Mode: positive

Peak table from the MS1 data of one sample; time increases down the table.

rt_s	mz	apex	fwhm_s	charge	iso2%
941	881.551	1.4e2	6	-	-
941	685.265	1.3e2	7	-	-
941	623.374	1.2e2	7	-	-
941	691.409	1.0e2	8	1	68
941	611.450	9.1e1	6	-	-
941	309.236	8.9e1	6	-	-
941	758.459	6.5e1	5	-	-
941	629.455	1.0e2	7	-	-
941	882.569	9.2e1	6	-	-
941	885.456	8.8e1	12	-	-
941	719.266	8.2e1	7	-	-
941	675.427	7.2e1	4	-	-
941	507.389	7.2e1	5	-	-
941	699.374	6.5e1	7	-	-
941	501.347	5.6e1	12	-	-
942	969.560	2.1e2	16	-	-
942	695.358	1.6e2	5	-	-
942	814.525	1.3e2	7	-	-
942	505.371	1.2e2	9	-	-
942	823.500	1.1e2	3	-	-
942	807.485	1.1e2	10	-	-
942	719.281	9.9e1	4	-	-
942	791.478	7.2e1	7	-	-
942	711.330	6.9e1	5	-	-
942	694.423	6.8e1	6	-	-
942	849.495	6.7e1	4	-	-
942	597.477	6.4e1	6	-	-
942	643.255	5.8e1	5	-	-
942	696.351	5.6e1	4	-	-
942	672.276	1.5e2	5	1	-
942	600.418	1.4e2	6	-	-
942	837.487	9.0e1	5	-	-
942	667.269	6.1e1	5	-	-
943	797.513	1.7e2	5	-	-
943	726.445	1.2e2	7	-	-
943	830.529	1.0e2	5	-	-
943	732.443	9.7e1	4	-	-
943	337.266	7.0e1	5	-	-
943	907.491	5.8e1	6	-	-
943	635.247	5.4e1	4	-	-
943	1009.541	1.2e2	9	1	-
943	691.262	7.2e1	6	-	-
943	715.454	5.7e1	5	-	-
944	651.270	1.6e2	7	1	-
944	629.465	1.2e2	4	-	-
944	655.263	1.1e2	18	1	-
944	689.270	5.5e1	8	-	-
944	1019.581	5.5e1	3	-	-
944	779.530	8.8e1	9	-	-
944	753.267	8.0e1	3	1	-
944	991.548	6.7e1	5	-	-
945	659.238	1.5e2	5	1	-
945	975.546	9.9e1	6	1	-
945	687.262	9.4e1	18	-	-
945	703.258	5.6e1	4	-	-
945	964.604	1.0e2	22	1	-
945	977.558	9.6e1	5	1	-
945	149.020	6.5e1	35	-	-
946	810.544	1.6e2	4	-	-
946	970.573	1.4e2	19	-	-
946	643.243	6.2e1	6	-	-
946	293.240	1.9e2	6	1	-
946	729.472	1.5e2	8	-	-
946	719.398	1.2e2	3	-	-
946	720.413	7.9e1	2	-	-
946	707.385	6.8e1	3	-	-
946	690.418	6.6e1	3	-	-
946	477.316	5.8e1	8	-	-
947	834.520	1.3e2	9	-	-
947	865.565	6.6e1	7	-	-
947	505.358	1.0e2	6	-	-
947	578.261	9.7e1	4	-	-
947	672.411	5.5e1	8	-	-
948	807.515	1.2e2	6	-	-
948	837.455	1.7e2	7	-	-
948	793.457	1.3e2	7	-	-
948	881.520	6.5e1	8	-	-
948	816.497	6.2e1	5	-	-
949	891.579	2.2e2	4	1	23
949	718.424	1.8e2	7	-	-
949	792.467	1.7e2	7	-	-
949	577.271	1.5e2	6	-	-
949	503.331	1.3e2	6	-	-
949	693.438	1.2e2	8	-	-
949	894.569	1.1e2	5	1	-
949	728.449	9.8e1	6	-	-
949	735.450	8.8e1	4	-	-
949	736.461	8.1e1	5	-	-
949	703.427	6.7e1	3	-	-
949	423.208	6.7e1	6	2	-
949	889.543	6.2e1	8	1	-
949	688.415	6.1e1	8	-	-
949	879.541	6.1e1	4	-	-
949	635.266	6.0e1	6	-	-
949	880.566	5.6e1	3	-	-
949	569.402	1.5e2	6	-	-
949	738.470	1.4e2	6	-	-
949	719.432	1.4e2	5	1	73
949	727.441	1.2e2	11	-	-
949	894.581	1.2e2	4	1	-
949	705.404	9.8e1	6	1	-
949	775.501	9.1e1	11	-	-
949	614.470	8.6e1	7	-	-
949	665.383	8.4e1	8	1	-
949	866.538	8.3e1	9	-	-
949	770.500	8.3e1	6	-	-
949	826.957	7.8e1	7	-	-
949	269.173	6.9e1	3	-	-
949	689.422	6.5e1	3	-	-
949	704.412	5.9e1	11	-	-
949	734.423	5.9e1	6	-	-
949	423.205	5.8e1	5	2	-
950	819.433	2.0e2	6	-	-
950	877.535	1.7e2	6	-	-
950	764.430	1.5e2	4	-	-
950	515.356	1.5e2	6	1	-
950	569.408	1.4e2	8	-	-
950	886.549	1.4e2	6	1	-
950	746.455	1.4e2	7	-	-
950	766.484	1.3e2	6	-	-
950	870.553	1.2e2	6	-	-
950	760.418	1.2e2	8	1	-
950	655.411	1.2e2	6	1	-
950	571.398	1.2e2	6	1	-
950	651.406	1.1e2	6	-	-
950	875.510	1.0e2	6	1	-
950	489.343	1.0e2	10	1	-
950	841.535	9.9e1	4	-	-
950	647.377	9.3e1	7	1	-
950	733.395	8.4e1	4	-	-
950	545.376	8.1e1	8	1	-
950	557.378	7.8e1	7	-	-
950	618.418	7.5e1	3	-	-
950	463.297	6.7e1	4	-	-
950	423.266	6.6e1	7	-	-
950	581.401	5.7e1	9	-	-
950	694.429	5.6e1	8	-	-
950	413.210	5.4e1	6	-	-
950	723.381	2.3e2	4	-	-
950	547.390	1.9e2	7	1	16
950	559.388	1.8e2	6	1	23
950	820.454	1.5e2	8	-	-
950	607.293	1.5e2	5	1	-
950	725.389	9.5e1	8	-	-
950	349.227	8.7e1	7	-	-
950	507.386	8.3e1	19	-	-
950	827.962	7.4e1	6	-	-
950	871.523	7.2e1	5	1	-
950	517.365	7.2e1	9	-	-
950	690.440	6.7e1	6	-	-
950	645.451	6.2e1	5	-	-
950	637.396	6.0e1	3	-	-
950	917.433	5.6e1	4	-	-
951	599.410	2.1e2	5	-	-
951	633.392	1.4e2	8	-	-
951	871.545	7.6e1	6	-	-
951	767.503	6.7e1	6	-	-
951	788.512	1.7e2	3	-	-
951	602.422	1.1e2	5	-	-
951	616.405	8.4e1	3	-	-
951	686.428	5.8e1	16	-	-
952	643.448	1.3e2	7	1	-
952	589.468	1.1e2	5	1	-
952	768.531	1.0e2	8	-	-
952	843.471	1.8e2	3	-	-
952	625.435	1.6e2	7	1	-
952	802.455	1.4e2	9	-	-
952	311.229	1.3e2	7	1	-
952	906.565	6.9e1	4	-	-
953	967.545	7.3e1	7	-	-
953	906.553	6.2e1	3	-	-
953	716.556	1.4e2	8	-	-
953	844.490	9.8e1	5	-	-
954	863.545	1.5e2	3	-	-
954	503.348	1.1e2	5	-	-
954	603.442	9.9e1	8	-	-
954	748.446	8.3e1	5	-	-
954	746.465	8.1e1	4	-	-
954	554.506	7.8e1	11	-	-
954	911.522	6.5e1	3	-	-
954	708.402	5.4e1	5	-	-
955	716.545	1.5e2	9	-	-
955	797.519	1.4e2	6	-	-
955	607.284	1.2e2	7	-	-
955	821.459	1.2e2	6	-	-
955	729.447	9.9e1	7	-	-
955	738.502	8.5e1	4	-	-
955	108.905	7.2e1	70	-	-
955	719.475	7.0e1	6	-	-
955	689.423	6.4e1	8	-	-
955	836.572	2.3e2	4	1	-
955	754.513	1.3e2	3	-	-
955	671.266	1.3e2	6	-	-
955	730.476	1.2e2	20	-	-
955	810.529	1.2e2	4	-	-
955	685.240	1.1e2	6	1	-
955	741.393	1.1e2	6	-	-
955	505.349	9.5e1	7	-	-
955	776.488	7.2e1	7	-	-
955	733.396	6.8e1	4	-	-
955	545.387	6.6e1	5	-	-
955	975.540	6.5e1	8	-	-
955	703.262	5.9e1	6	-	-
956	636.253	2.1e2	6	-	-
956	653.252	1.5e2	5	-	-
956	567.396	1.4e2	6	1	-
956	897.420	1.2e2	5	1	88
956	737.483	1.1e2	6	-	-
956	661.292	9.3e1	3	-	-
956	891.585	9.3e1	5	-	-
956	795.512	8.3e1	6	-	-
956	554.500	7.3e1	11	-	-
956	687.253	7.1e1	10	1	-
956	655.265	1.3e2	10	1	-
956	593.468	1.2e2	5	-	-
956	707.394	8.8e1	3	-	-
956	547.422	5.9e1	8	-	-
957	753.267	9.8e1	4	1	-
957	631.389	7.5e1	6	-	-
957	527.365	7.0e1	6	-	-
957	635.240	6.8e1	6	-	-
957	352.310	5.5e1	9	-	-
957	649.398	1.5e2	7	-	-
957	810.543	8.1e1	4	-	-
957	689.268	6.3e1	7	-	-
957	906.560	6.0e1	4	-	-
958	181.118	2.2e2	5	1	-
958	633.404	2.0e2	6	1	19
958	317.203	1.7e2	6	1	-
958	435.279	1.3e2	7	-	-
958	451.275	1.0e2	5	1	-
958	688.421	6.0e1	5	-	-
958	616.404	1.6e2	5	-	-
958	650.416	1.0e2	16	-	-
958	316.195	8.1e1	6	-	-
958	632.394	7.3e1	8	-	-
958	343.219	6.2e1	5	-	-
958	315.186	5.9e1	6	-	-
959	953.544	1.7e2	13	1	-
959	645.256	1.2e2	6	1	-
959	313.265	1.2e2	14	-	-
959	665.385	9.0e1	8	-	-
959	381.236	8.1e1	6	-	-
959	573.476	1.7e2	12	1	-
959	833.470	1.4e2	6	-	-
959	660.418	9.8e1	4	1	-
959	866.517	5.9e1	8	-	-
959	865.467	5.9e1	10	-	-
959	744.429	5.5e1	3	-	-
960	840.559	8.5e1	4	-	-
960	906.546	6.1e1	9	-	-
960	796.512	6.8e1	7	-	-
961	593.262	7.0e1	6	-	-
961	911.515	6.9e1	12	-	-
961	754.516	1.9e2	8	-	-
961	586.440	7.0e1	6	-	-
961	832.509	6.6e1	5	-	-
962	795.515	8.3e1	7	-	-
962	906.572	5.5e1	5	1	-
963	745.412	1.6e2	4	-	-
963	705.386	1.2e2	5	-	-
963	785.445	2.2e2	5	-	-
963	585.438	1.5e2	7	-	-
963	543.357	1.1e2	5	-	-
963	349.223	7.4e1	5	-	-
963	727.435	6.0e1	8	-	-
964	739.383	8.4e1	5	1	-
964	715.457	6.6e1	8	-	-
964	895.408	5.7e1	5	1	-
964	648.398	6.7e1	8	-	-
964	706.389	5.4e1	3	-	-
965	939.584	1.0e2	4	-	-
965	713.441	6.9e1	11	-	-
965	823.493	6.6e1	6	-	-
965	504.355	6.5e1	4	-	-
965	583.411	1.8e2	5	-	-
965	801.529	1.7e2	4	-	-
965	615.402	1.1e2	8	-	-
965	755.499	9.4e1	11	-	-
966	821.471	1.2e2	3	1	-
966	674.428	1.5e2	15	1	-
966	803.490	1.4e2	6	1	-
966	714.458	1.4e2	16	-	-
966	802.513	1.3e2	6	-	-
966	690.436	8.0e1	8	-	-
967	798.521	6.5e1	4	-	-
967	754.499	2.2e2	11	-	-
967	672.414	1.2e2	14	-	-
967	783.535	9.2e1	8	-	-
967	818.507	8.3e1	4	-	-
967	817.470	8.2e1	5	-	-
967	620.251	7.8e1	7	-	-
967	737.408	6.3e1	8	1	-
968	859.482	1.2e2	5	1	-
968	813.510	6.7e1	4	-	-
968	712.437	1.5e2	14	-	-
968	103.956	5.9e1	60	-	-
968	722.436	5.5e1	8	-	-
969	711.367	7.5e1	5	-	-
969	860.503	6.1e1	19	-	-
969	557.391	5.8e1	8	2	-
969	519.394	8.8e1	8	1	-
970	653.281	1.2e2	4	1	-
970	721.439	1.2e2	6	-	-
970	599.407	1.2e2	7	-	-
970	144.980	8.0e1	71	-	-
970	559.873	5.6e1	8	2	-
971	537.860	7.1e1	6	-	-
971	585.421	9.1e1	5	-	-
971	802.514	8.2e1	4	-	-
971	655.274	6.0e1	4	-	-
971	828.540	5.7e1	7	-	-
972	587.454	1.3e2	5	-	-
972	102.126	9.0e1	58	-	-
972	567.407	7.6e1	4	-	-
972	812.528	6.4e1	3	1	-
972	832.514	5.6e1	5	-	-
972	747.463	6.7e1	6	-	-
972	535.380	6.0e1	5	-	-
972	545.406	5.6e1	4	-	-
972	538.371	5.5e1	6	-	-
973	826.551	1.3e2	4	1	-
973	818.521	6.8e1	4	-	-
973	747.453	6.2e1	5	-	-
973	383.357	5.6e1	12	-	-
974	106.905	8.9e1	66	-	-
974	102.074	7.1e1	10	-	-
974	513.369	5.9e1	6	-	-
974	554.503	5.7e1	3	-	-
975	969.652	6.0e1	7	1	-
975	964.705	7.0e1	4	-	-
976	654.265	1.3e2	3	-	-
976	701.273	1.9e2	9	1	-
976	1261.542	1.3e2	7	-	-
976	643.283	7.8e1	5	-	-
976	1231.549	7.1e1	4	-	-
977	613.244	1.6e2	7	2	-
977	610.870	1.3e2	9	-	-
977	1279.544	8.0e1	6	1	-
977	1227.543	7.4e1	2	-	-
977	659.268	6.2e1	5	-	-
977	677.261	6.1e1	8	-	-
977	1252.506	5.9e1	6	-	-
977	925.624	5.8e1	7	-	-
977	1245.547	1.1e2	7	1	-
977	728.272	9.0e1	4	1	-
977	614.440	6.1e1	7	-	-
978	612.538	1.5e2	7	-	-
978	710.277	8.5e1	3	-	-
978	749.157	6.2e1	7	-	-
978	646.282	2.2e2	5	-	-
978	662.287	1.3e2	7	-	-
978	685.270	1.1e2	4	-	-
978	751.158	7.7e1	4	-	-
978	1227.532	7.5e1	5	1	-
979	672.270	2.2e2	9	-	-
979	664.305	1.7e2	6	-	-
979	680.298	1.7e2	7	1	-
979	1257.547	1.6e2	7	1	51
979	698.304	1.2e2	6	-	-
979	647.297	1.0e2	5	-	-
979	728.284	9.1e1	5	-	-
979	679.287	9.0e1	7	-	-
979	663.294	8.7e1	3	-	-
979	665.307	1.6e2	7	-	-
979	683.269	1.3e2	10	-	-
979	714.295	1.1e2	6	1	-
979	1262.544	8.9e1	6	1	-
979	699.287	8.3e1	4	-	-
979	881.600	7.3e1	7	1	-
979	1216.050	7.0e1	6	-	-
979	596.257	6.4e1	3	-	-
979	751.152	5.7e1	7	1	-
980	712.284	2.2e2	6	-	-
980	648.310	2.0e2	6	1	-
980	654.269	1.6e2	8	-	-
980	696.290	1.5e2	8	1	-
980	687.268	1.4e2	8	1	-
980	611.362	1.2e2	8	-	-
980	666.314	1.1e2	5	-	-
980	710.285	1.0e2	4	-	-
980	682.308	1.0e2	6	-	-
980	716.313	6.0e1	3	-	-
980	678.279	1.6e2	8	-	-
980	705.268	1.6e2	10	-	-
980	695.277	1.5e2	9	-	-
980	691.288	8.8e1	7	-	-
980	741.272	8.4e1	7	1	-
980	607.663	7.9e1	8	-	-
980	612.942	7.2e1	8	2	-
980	1247.562	7.2e1	7	-	-
981	1229.551	1.7e2	8	1	-
981	685.277	1.3e2	5	-	-
981	595.248	1.2e2	9	-	-
981	684.268	8.7e1	10	-	-
981	711.272	6.9e1	6	-	-
981	715.192	6.7e1	7	-	-
981	707.284	5.6e1	4	-	-
981	626.276	5.5e1	10	-	-
982	669.266	7.8e1	11	-	-
